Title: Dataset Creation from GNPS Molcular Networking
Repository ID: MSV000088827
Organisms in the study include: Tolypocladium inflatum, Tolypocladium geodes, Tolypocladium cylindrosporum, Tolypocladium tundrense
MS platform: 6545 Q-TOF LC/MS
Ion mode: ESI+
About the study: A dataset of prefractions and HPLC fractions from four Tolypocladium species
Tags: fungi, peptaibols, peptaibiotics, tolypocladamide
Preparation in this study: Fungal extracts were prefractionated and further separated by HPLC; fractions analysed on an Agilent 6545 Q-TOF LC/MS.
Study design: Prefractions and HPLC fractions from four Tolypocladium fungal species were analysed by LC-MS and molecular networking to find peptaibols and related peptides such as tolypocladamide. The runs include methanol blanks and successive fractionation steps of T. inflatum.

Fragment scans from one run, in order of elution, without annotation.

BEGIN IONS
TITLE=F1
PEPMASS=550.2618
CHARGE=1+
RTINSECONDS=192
208.1112 270
411.7019 116
416.1852 12
487.3081 181
550.2632 999
END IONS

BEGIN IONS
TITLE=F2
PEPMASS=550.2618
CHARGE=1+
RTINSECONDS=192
59.0685 161
120.0435 207
230.1243 140
263.1388 141
318.1368 140
323.8079 137
393.1813 70
465.2030 159
478.2400 495
494.2204 76
506.2309 407
507.3851 84
522.2706 460
550.2609 999
END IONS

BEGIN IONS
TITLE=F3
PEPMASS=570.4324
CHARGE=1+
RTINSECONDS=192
115.0843 260
184.0697 58
418.1317 150
436.8588 80
508.2523 165
554.7596 30
570.4296 999
END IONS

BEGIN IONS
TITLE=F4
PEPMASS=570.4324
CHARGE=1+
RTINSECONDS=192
58.0648 999
175.1082 69
199.1815 122
226.0644 173
227.1709 588
228.1563 243
242.1842 319
250.1538 19
259.2169 143
298.9042 254
312.2263 643
394.1611 106
570.4375 188
END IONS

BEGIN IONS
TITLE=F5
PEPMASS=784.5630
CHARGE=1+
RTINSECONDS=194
133.0836 55
157.1366 18
300.1876 43
328.2216 66
441.3040 40
457.3445 12
526.3564 47
643.3073 9
652.3365 12
665.7740 20
758.4749 21
767.5738 30
779.3359 15
784.5641 999
END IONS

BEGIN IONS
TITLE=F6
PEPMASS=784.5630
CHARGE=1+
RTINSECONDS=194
174.1581 150
188.1460 135
215.1371 954
259.2138 278
328.2217 677
329.2304 192
367.2270 227
376.1099 162
385.2442 286
397.2828 392
441.3037 331
498.3668 289
508.3422 184
784.5635 999
END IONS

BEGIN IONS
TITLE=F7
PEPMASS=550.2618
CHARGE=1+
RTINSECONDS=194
127.0250 152
347.9619 183
463.8253 62
506.2368 20
522.2662 31
523.2740 48
550.2583 999
END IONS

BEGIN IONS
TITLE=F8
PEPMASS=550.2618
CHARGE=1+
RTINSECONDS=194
212.1037 182
231.1206 407
276.0779 213
290.1504 294
331.1701 301
407.2053 428
408.1707 142
423.1829 332
478.2463 690
479.2472 314
506.2320 383
507.2691 302
522.2619 332
550.2629 999
END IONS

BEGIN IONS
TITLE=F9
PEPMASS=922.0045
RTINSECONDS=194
668.7982 113
894.5372 29
922.0037 999
END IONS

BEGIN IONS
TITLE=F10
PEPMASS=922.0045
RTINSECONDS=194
655.9733 22
677.9603 140
789.9860 88
922.0071 999
END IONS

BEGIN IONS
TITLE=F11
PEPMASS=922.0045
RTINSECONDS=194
84.0797 191
214.0538 436
222.9566 266
335.9437 289
391.9358 282
397.1669 762
433.9438 319
453.9538 757
677.9711 361
684.2974 392
748.2881 204
789.8690 410
789.9882 228
922.0142 999
END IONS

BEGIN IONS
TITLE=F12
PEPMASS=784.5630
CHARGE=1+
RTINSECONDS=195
75.8779 28
328.2194 26
441.3028 159
508.3474 64
526.3552 52
526.8094 17
528.3639 31
689.2842 28
708.2485 78
784.5629 999
END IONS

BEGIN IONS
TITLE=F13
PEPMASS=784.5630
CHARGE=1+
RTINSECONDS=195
86.0961 144
174.1584 423
216.1403 161
328.2228 657
412.2892 126
441.3024 268
457.3523 129
480.3154 148
498.3253 124
526.3574 98
527.3605 177
550.2671 99
612.4159 184
784.5662 999
END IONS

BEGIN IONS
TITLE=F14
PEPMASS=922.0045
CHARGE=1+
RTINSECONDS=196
229.9184 51
847.4690 289
847.5284 27
853.8229 61
893.5751 44
922.0095 999
END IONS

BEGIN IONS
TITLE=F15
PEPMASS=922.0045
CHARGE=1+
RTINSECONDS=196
165.9425 49
321.9292 118
565.9593 18
655.3309 64
764.4674 86
789.9827 221
830.1270 139
857.3425 18
866.0300 30
922.0107 999
END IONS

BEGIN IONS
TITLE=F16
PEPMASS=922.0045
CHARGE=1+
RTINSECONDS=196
136.0737 142
227.9263 387
246.9205 458
319.9361 174
342.9170 179
565.9619 171
566.9487 340
651.6252 149
658.9744 236
677.9733 611
701.3267 304
789.9825 391
791.5339 140
922.0095 999
END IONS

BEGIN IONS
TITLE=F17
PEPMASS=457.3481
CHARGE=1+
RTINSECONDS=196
64.9762 32
90.9741 222
174.1622 74
199.1489 21
228.2563 54
286.8520 49
324.8912 57
340.8024 56
412.8246 34
457.3471 999
END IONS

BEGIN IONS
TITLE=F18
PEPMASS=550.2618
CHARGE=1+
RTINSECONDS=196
335.9143 70
425.1949 103
487.2239 37
522.2658 101
550.2593 999
END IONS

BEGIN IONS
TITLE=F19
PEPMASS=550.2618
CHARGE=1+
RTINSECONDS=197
139.0838 999
158.0891 549
214.0927 883
215.0395 453
217.0772 246
240.9574 248
246.1162 509
290.1432 726
305.1587 136
338.1461 183
375.1812 460
404.1717 171
410.1877 275
479.2412 183
END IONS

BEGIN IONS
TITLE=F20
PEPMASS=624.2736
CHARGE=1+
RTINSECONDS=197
169.1708 317
271.1126 769
367.2266 70
379.1216 58
424.2913 35
470.2010 25
506.2201 143
507.7043 71
513.1467 74
539.3579 130
593.3308 259
606.2648 212
606.4355 206
624.2721 999
END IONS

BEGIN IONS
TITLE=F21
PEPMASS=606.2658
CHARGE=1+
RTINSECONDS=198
168.0717 74
462.9660 24
575.7443 112
606.2646 999
END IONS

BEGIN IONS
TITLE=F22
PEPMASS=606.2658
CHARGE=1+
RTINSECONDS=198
123.0386 544
146.9781 999
147.0061 47
393.1701 201
396.7933 54
434.7417 24
506.2129 118
507.2224 454
518.2072 152
524.2205 303
525.2235 145
576.2443 203
588.2564 154
606.2604 928
END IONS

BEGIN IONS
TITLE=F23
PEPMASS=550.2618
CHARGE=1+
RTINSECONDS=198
212.1041 112
462.7375 46
486.2349 55
523.9390 20
550.2609 999
END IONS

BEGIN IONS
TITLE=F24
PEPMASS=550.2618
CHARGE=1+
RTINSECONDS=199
70.0648 375
90.0634 808
263.0970 431
381.1886 710
412.0412 473
443.2069 385
450.2968 579
478.2383 355
487.2320 342
488.2226 447
491.2152 473
506.2688 405
507.2423 995
550.2571 999
END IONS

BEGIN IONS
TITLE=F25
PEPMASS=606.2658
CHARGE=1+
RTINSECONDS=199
137.0667 336
465.1885 265
477.7438 174
565.2775 59
588.7070 85
606.2659 999
END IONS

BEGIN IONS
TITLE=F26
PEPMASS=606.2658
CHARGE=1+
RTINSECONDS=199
89.0598 391
131.0930 42
171.0600 214
204.0837 152
223.0889 356
307.1518 319
337.2157 83
419.1822 14
426.1987 159
443.7540 79
459.2010 350
494.2869 207
525.2291 97
606.2615 999
END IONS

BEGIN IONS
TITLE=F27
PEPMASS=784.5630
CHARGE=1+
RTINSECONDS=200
328.2194 53
441.2971 14
526.3549 34
588.0680 82
708.2733 34
709.1544 5
723.5519 7
759.4985 22
768.8502 16
784.5616 999
END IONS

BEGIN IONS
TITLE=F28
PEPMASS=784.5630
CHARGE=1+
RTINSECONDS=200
174.1583 194
176.0707 168
187.1439 176
188.1387 204
215.1361 278
259.2135 154
328.2221 300
397.2804 232
441.3043 308
442.3054 175
482.3291 212
526.3521 426
740.5060 185
784.5646 999
END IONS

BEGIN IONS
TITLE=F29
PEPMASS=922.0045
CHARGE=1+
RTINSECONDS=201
268.9230 35
321.9258 258
614.4801 59
677.9766 92
697.7815 109
768.3162 181
904.4802 137
922.0067 999
END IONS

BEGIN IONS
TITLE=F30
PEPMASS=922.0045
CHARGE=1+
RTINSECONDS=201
132.9958 160
328.2137 204
433.9447 176
453.9498 170
500.2108 103
514.1812 376
515.9627 93
523.9422 150
545.9552 75
565.9584 117
591.2471 172
677.9761 182
789.9951 247
922.0077 999
END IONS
